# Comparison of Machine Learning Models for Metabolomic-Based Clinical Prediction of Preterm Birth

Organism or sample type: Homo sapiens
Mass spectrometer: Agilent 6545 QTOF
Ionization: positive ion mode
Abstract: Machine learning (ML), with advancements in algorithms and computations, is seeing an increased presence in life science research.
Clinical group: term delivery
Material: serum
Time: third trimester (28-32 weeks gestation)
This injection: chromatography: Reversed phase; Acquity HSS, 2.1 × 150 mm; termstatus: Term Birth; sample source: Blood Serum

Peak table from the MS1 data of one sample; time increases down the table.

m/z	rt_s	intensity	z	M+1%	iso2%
327.228	687	1.1e3	-	-	-
628.407	687	1.0e3	-	-	-
745.409	688	5.9e2	-	-	-
718.472	688	1.3e3	1	43	-
485.322	689	7.9e2	-	-	-
524.370	689	7.3e2	-	-	-
489.353	689	6.7e2	-	-	-
321.239	689	1.9e3	1	21	-
435.270	689	8.5e2	-	-	-
505.349	689	8.5e2	-	-	-
431.276	689	6.1e2	-	-	-
487.338	690	9.2e2	1	41	-
561.398	690	8.8e2	1	37	-
517.369	690	8.7e2	-	-	-
325.213	690	6.2e2	-	-	-
522.354	690	5.7e2	-	-	-
530.869	691	1.1e3	2	72	-
303.230	691	6.8e2	-	-	-
595.381	691	9.7e2	1	38	-
853.583	691	7.8e2	-	-	-
625.929	691	6.7e2	2	73	-
233.190	692	1.7e3	-	-	-
473.343	692	8.2e2	-	-	-
533.347	693	1.8e3	-	-	-
438.287	693	1.1e3	-	-	-
429.317	693	7.5e2	1	38	-
628.909	693	7.5e2	-	-	-
606.394	695	1.2e3	-	-	-
508.856	697	1.1e3	-	-	-
511.334	697	1.9e3	-	-	-
512.502	697	1.7e3	1	32	-
509.358	698	6.6e2	-	-	-
511.835	699	1.0e3	2	38	-
606.895	699	8.0e2	-	-	-
425.213	699	1.1e3	-	-	-
124.087	699	1.1e3	-	-	-
603.916	699	9.1e2	-	-	-
416.274	700	6.7e2	2	44	-
118.122	702	3.6e3	-	-	-
493.276	703	1.9e3	1	22	-
581.902	704	7.2e2	-	-	-
297.240	705	2.8e3	1	18	-
486.842	706	7.2e2	-	-	-
489.321	706	1.3e3	-	-	-
341.265	706	1.2e3	-	-	-
584.381	706	1.1e3	2	57	-
385.292	706	5.7e2	-	-	-
481.349	707	1.0e3	-	-	-
111.117	707	8.9e2	-	-	-
332.278	707	7.1e2	-	-	-
199.169	707	1.1e3	-	-	-
489.823	708	6.6e2	-	-	-
493.850	708	5.9e2	-	-	-
465.354	709	1.1e3	-	-	-
359.151	710	1.0e3	-	-	-
781.468	710	8.3e2	-	-	-
496.328	710	1.4e3	2	53	-
303.231	710	9.1e2	-	-	-
121.966	710	7.1e2	-	-	-
559.890	713	6.4e2	-	-	-
562.368	714	8.8e2	-	-	-
609.396	715	7.8e2	-	-	-
335.151	715	1.7e3	1	21	36
279.231	715	8.6e2	-	-	-
347.195	715	7.1e2	-	-	-
317.206	716	5.7e2	-	-	-
467.307	717	9.0e2	-	-	-
467.372	718	1.0e3	1	41	-
466.533	718	8.1e2	-	-	-
311.255	719	1.3e3	1	21	-
564.606	719	7.7e2	1	45	-
355.281	720	1.0e3	-	-	-
512.430	720	1.1e3	1	33	-
421.255	720	6.0e2	-	-	-
327.228	721	7.2e2	-	-	-
509.380	721	4.3e3	1	21	-
511.336	721	2.4e3	1	22	-
751.458	721	1.5e3	1	34	-
531.364	722	1.8e3	-	-	-
463.338	722	1.4e3	1	27	-
540.534	722	2.4e3	1	33	-
491.369	722	1.9e3	1	27	-
432.331	722	1.6e3	1	38	-
90.976	722	1.2e3	-	-	-
326.162	722	9.8e2	-	-	-
557.379	722	8.6e2	-	-	-
460.362	722	3.7e3	1	22	-
533.380	722	2.1e3	1	27	-
226.951	722	2.0e3	-	-	-
415.304	722	1.2e3	-	-	-
513.352	722	1.1e3	1	30	-
158.964	722	1.1e3	-	-	-
527.256	722	1.0e3	-	-	-
485.322	722	9.5e2	1	30	-
140.068	722	9.1e2	-	-	-
477.353	722	7.2e2	-	-	-
453.259	722	6.0e2	-	-	-
575.409	723	7.0e2	-	-	-
509.320	723	6.8e2	-	-	-
555.362	723	6.3e2	-	-	-
505.348	723	5.8e2	-	-	-
487.338	723	1.7e3	1	33	-
461.323	723	1.2e3	1	29	-
535.396	723	9.3e2	-	-	-
507.364	723	1.4e3	1	26	-
485.111	724	1.5e3	1	41	23
537.340	724	1.5e3	-	-	-
507.293	724	1.5e3	1	27	-
475.338	724	1.5e3	1	26	-
795.484	724	7.7e2	1	56	-
497.320	724	6.1e2	-	-	-
359.216	725	5.8e2	-	-	-
531.370	726	1.4e3	-	-	-
487.355	726	9.8e2	-	-	-
540.355	726	5.8e2	-	-	-
105.953	727	7.8e2	-	-	-
443.333	728	8.8e2	-	-	-
103.955	729	1.8e3	-	-	-
146.980	730	3.9e3	-	-	-
100.112	731	9.2e2	-	-	-
134.118	732	9.7e2	-	-	-
385.166	732	3.4e3	1	23	34
329.247	732	2.6e3	1	21	-
373.210	734	3.9e3	1	20	-
509.380	734	2.8e3	-	-	-
441.200	734	1.3e3	1	21	-
333.276	734	8.6e2	-	-	-
494.565	734	3.4e3	-	-	-
515.369	734	1.2e3	-	-	-
531.363	734	1.1e3	-	-	-
314.268	735	3.1e3	-	-	-
352.177	735	2.4e3	-	-	-
461.322	735	1.2e3	1	28	-
510.383	735	7.4e2	-	-	-
354.173	735	8.8e2	1	37	-
477.353	735	6.1e2	-	-	-
495.568	736	1.0e3	-	-	-
557.379	736	9.9e2	1	37	-
535.396	736	2.6e3	1	30	-
481.349	736	1.1e3	1	26	-
311.150	737	1.1e3	-	-	-
525.350	737	7.9e2	-	-	-
274.273	740	6.2e2	-	-	-
809.500	740	2.4e3	1	37	-
305.247	741	3.7e3	1	20	-
489.354	741	2.9e3	-	-	-
487.338	741	1.7e3	1	25	-
485.322	741	1.2e3	-	-	-
140.068	741	1.1e3	-	-	-
451.302	741	9.7e2	-	-	-
511.336	741	9.1e2	-	-	-
349.210	741	1.7e3	1	27	-
557.379	741	1.6e3	1	26	-
539.369	741	1.1e3	1	36	-
417.198	741	1.1e3	-	-	-
513.353	741	1.0e3	1	38	-
473.323	741	6.2e2	-	-	-
429.153	742	5.7e2	-	-	-
737.443	744	8.2e2	-	-	-
98.961	745	5.9e2	-	-	-
184.986	746	2.4e3	-	-	-
143.959	746	1.5e3	-	-	-
186.981	746	1.1e3	-	-	-
116.972	746	8.0e2	-	-	-
145.955	746	6.8e2	-	-	-
451.302	748	1.1e3	1	26	-
727.273	748	2.5e3	1	29	-
339.162	748	2.3e3	-	-	-
343.221	748	1.1e3	-	-	-
525.317	748	8.4e2	-	-	-
568.565	748	6.7e2	-	-	-
529.346	748	1.3e3	-	-	-
563.425	748	9.8e2	-	-	-
555.362	748	6.7e2	-	-	-
511.336	749	2.9e3	1	26	-
507.365	749	2.3e3	1	24	-
491.369	749	1.9e3	1	26	-
515.369	749	1.9e3	1	34	-
140.068	749	1.7e3	-	-	-
533.379	749	1.6e3	1	25	-
226.951	749	1.5e3	-	-	-
581.376	749	1.2e3	1	28	-
539.368	749	1.2e3	1	31	-
633.468	749	1.2e3	1	41	-
517.384	749	1.1e3	1	33	-
449.323	749	7.5e2	-	-	-
393.198	749	7.1e2	-	-	-
501.353	749	6.6e2	-	-	-
631.452	749	5.7e2	-	-	-
485.321	749	4.2e3	1	20	-
461.323	749	3.1e3	1	20	-
579.360	749	1.4e3	1	27	-
541.384	749	1.2e3	1	29	-
90.976	749	1.1e3	-	-	-
303.153	749	1.1e3	-	-	-
507.303	749	1.1e3	1	26	-
483.304	749	8.3e2	1	37	-
530.440	749	7.2e2	-	-	-
537.350	749	7.0e2	-	-	-
437.193	749	6.8e2	-	-	-
475.338	749	1.8e3	1	24	-
281.247	749	8.9e2	-	-	-
467.309	749	6.9e2	-	-	-
577.405	749	6.6e2	-	-	-
497.320	749	6.4e2	-	-	-
561.411	750	4.5e3	1	25	-
405.153	750	8.1e2	-	-	-
266.172	750	7.2e2	-	-	-
553.343	750	1.6e3	-	-	-
338.169	750	1.1e3	-	-	-
635.484	750	1.9e3	1	29	-
583.392	750	1.1e3	1	33	-
499.336	750	6.7e2	-	-	-
532.456	751	7.6e2	-	-	-
533.317	751	6.2e2	-	-	-
453.347	752	6.8e2	-	-	-
512.430	752	6.6e2	-	-	-
510.413	754	9.4e2	1	31	-
477.354	754	2.6e3	1	24	-
500.429	754	6.0e2	-	-	-
91.504	755	6.2e2	-	-	-
90.507	755	1.4e3	-	-	-
186.981	756	1.2e3	-	-	-
558.471	757	6.4e2	-	-	-
98.961	757	7.0e2	-	-	-
116.972	757	7.7e2	-	-	-
145.955	757	6.8e2	-	-	-
146.980	758	2.9e3	-	-	-
143.959	758	1.5e3	-	-	-
184.986	759	2.3e3	-	-	-
533.380	762	9.5e2	1	35	-
487.338	763	1.5e3	1	24	-
363.182	764	2.5e3	1	21	39
561.411	764	3.6e3	1	29	-
541.385	764	7.9e2	-	-	-
537.412	764	6.8e2	-	-	-
489.354	764	1.4e3	1	27	-
409.327	765	1.4e3	-	-	-
584.487	765	6.7e2	-	-	-
491.309	766	1.0e3	1	32	-
513.291	766	7.1e2	-	-	-
535.324	766	9.9e2	1	31	-
558.398	766	6.6e2	-	-	-
554.370	766	5.7e2	2	61	-
408.307	768	1.2e3	-	-	-
431.383	768	7.1e2	-	-	-
463.338	772	5.7e2	-	-	-
413.323	772	3.1e3	-	-	-
514.446	773	4.5e3	1	21	-
551.631	774	3.6e3	1	17	-
521.419	774	2.0e3	1	31	-
584.487	774	2.0e3	-	-	-
431.383	776	1.0e3	-	-	-
585.490	776	6.5e2	-	-	-
408.308	777	2.6e3	1	21	-
605.375	777	1.3e3	1	33	-
266.172	777	6.6e2	-	-	-
559.394	778	2.5e3	1	27	-
541.385	778	2.0e3	1	29	-
519.401	778	6.1e2	-	-	-
511.336	778	1.7e3	1	26	-
535.395	778	8.2e2	-	-	-
633.468	778	7.5e2	1	45	-
635.483	778	7.1e2	1	39	-
581.376	778	6.2e2	-	-	-
489.354	778	3.7e3	1	28	-
586.503	779	2.4e3	1	31	-
493.325	779	1.5e3	1	23	-
543.400	779	1.1e3	1	32	-
558.471	779	5.8e2	-	-	-
226.951	779	2.3e3	-	-	-
537.351	779	1.4e3	1	25	-
158.964	779	1.3e3	-	-	-
613.442	779	1.0e3	1	47	-
579.401	779	8.4e2	1	39	-
675.378	779	7.3e2	-	-	-
557.379	779	5.8e2	-	-	-
90.976	779	1.3e3	-	-	-
140.068	779	9.2e2	-	-	-
469.326	779	7.6e2	-	-	-
491.308	779	6.5e2	-	-	-
539.368	780	1.3e3	1	33	-
517.384	780	1.1e3	1	33	-
395.219	781	1.4e3	-	-	-
406.328	783	1.7e3	1	23	-
469.387	783	7.9e2	1	33	-
146.980	784	2.4e3	-	-	-
514.445	784	1.7e3	1	38	-
184.986	784	1.1e3	-	-	-
103.955	784	1.0e3	-	-	-
144.982	784	4.5e3	-	-	-
489.354	787	2.0e3	1	31	-
535.333	787	1.4e3	1	25	-
639.455	787	1.2e3	1	44	-
90.976	787	1.1e3	-	-	-
457.325	787	8.6e2	-	-	-
561.411	787	1.1e3	-	-	-
140.068	787	1.0e3	-	-	-
613.442	787	8.8e2	1	42	-
579.360	787	7.6e2	-	-	-
216.923	787	5.9e2	-	-	-
511.336	787	5.7e2	-	-	-
615.458	787	4.5e3	1	35	-
617.473	787	3.3e3	1	30	13
557.378	787	2.5e3	1	31	-
517.385	787	1.5e3	1	35	-
637.440	787	1.2e3	1	47	-
493.325	787	8.9e2	-	-	-
545.416	787	6.0e2	-	-	-
607.391	788	4.5e3	1	27	7
589.443	788	2.9e3	1	31	11
463.374	788	1.3e3	1	27	-
541.385	788	1.1e3	1	34	-
611.424	788	9.8e2	-	-	-
515.368	788	9.3e2	-	-	-
539.367	788	9.2e2	-	-	-
558.471	788	1.2e3	1	36	-
675.377	788	6.7e2	-	-	-
423.343	789	6.8e2	-	-	-
339.181	790	5.9e2	-	-	-
380.208	790	1.4e3	-	-	-
382.204	790	5.9e2	-	-	-
540.461	792	5.7e2	-	-	-
615.458	798	1.3e3	1	33	-
563.427	804	2.3e3	-	-	-
515.370	813	7.3e2	-	-	-
118.122	816	2.9e3	-	-	-
123.092	817	1.4e3	-	-	-
103.955	822	1.6e3	-	-	-
122.096	824	5.8e2	-	-	-
494.565	826	5.7e2	-	-	-
243.884	833	6.1e2	-	-	-
105.953	838	7.3e2	-	-	-
541.383	845	7.4e2	-	-	-
423.250	845	3.3e3	1	22	35
542.477	845	3.1e3	1	32	-
640.550	845	2.2e3	1	33	-
639.456	845	9.8e2	1	44	-
382.224	845	7.0e2	-	-	-
522.596	849	1.2e3	-	-	-
365.135	862	8.1e2	-	-	-
436.341	864	7.8e2	-	-	-
413.265	864	1.9e3	1	26	-
121.966	865	6.2e2	-	-	-
124.087	867	9.8e2	-	-	-
393.296	868	1.2e3	-	-	-
146.980	869	3.3e3	-	-	-
629.233	873	1.5e3	1	37	-
299.139	873	1.9e3	-	-	-
283.107	873	1.5e3	-	-	-
607.251	873	1.0e3	1	30	-
584.261	874	1.8e3	-	-	-
284.115	874	1.8e3	1	30	-
581.237	874	1.3e3	1	34	-
583.253	874	6.2e2	-	-	-
641.189	875	7.3e2	1	41	-
339.344	881	9.9e2	-	-	-
642.565	882	1.2e3	-	-	-
77.940	883	7.7e2	-	-	-
101.964	883	6.9e2	-	-	-
188.979	884	6.7e2	-	-	-
75.945	884	2.0e3	-	-	-
142.991	884	9.3e2	-	-	-
111.020	884	1.1e3	-	-	-
174.956	884	7.4e2	-	-	-
140.995	885	2.7e3	-	-	-
102.956	885	6.0e2	-	-	-
117.979	885	1.1e3	-	-	-
245.880	885	9.2e2	-	-	-
133.930	885	8.5e2	-	-	-
135.926	885	6.7e2	-	-	-
99.969	885	1.9e3	-	-	-
100.956	885	1.8e3	-	-	-
91.008	885	1.4e3	-	-	-
161.969	885	1.0e3	-	-	-
160.949	885	9.2e2	-	-	-
92.006	885	8.6e2	-	-	-
116.951	885	7.6e2	-	-	-
116.972	886	4.3e3	-	-	-
145.955	886	4.1e3	-	-	-
243.884	886	2.8e3	-	-	-
117.959	886	1.8e3	-	-	-
118.967	886	1.5e3	-	-	-
69.994	886	1.1e3	-	-	-
141.983	886	1.0e3	-	-	-
93.956	886	8.4e2	-	-	-
92.948	886	6.9e2	-	-	-
176.953	886	6.0e2	-	-	-
201.976	886	4.3e3	-	-	-
284.910	886	1.7e3	-	-	-
114.956	886	1.6e3	-	-	-
78.999	886	1.0e3	-	-	-
92.503	886	8.9e2	-	-	-
139.987	886	2.7e3	-	-	-
286.906	886	6.9e2	-	-	-
203.971	887	1.5e3	-	-	-
653.427	889	4.2e3	1	30	32
253.252	889	8.6e2	-	-	-
263.237	889	7.5e2	-	-	-
299.258	889	3.9e3	1	15	-
317.268	889	3.3e3	1	17	-
614.534	894	2.4e3	1	37	-
597.507	894	9.6e2	-	-	-
143.959	903	4.6e3	-	-	-
90.507	903	2.1e3	-	-	-
145.955	903	1.6e3	-	-	-
98.961	903	1.6e3	-	-	-
115.964	903	1.3e3	-	-	-
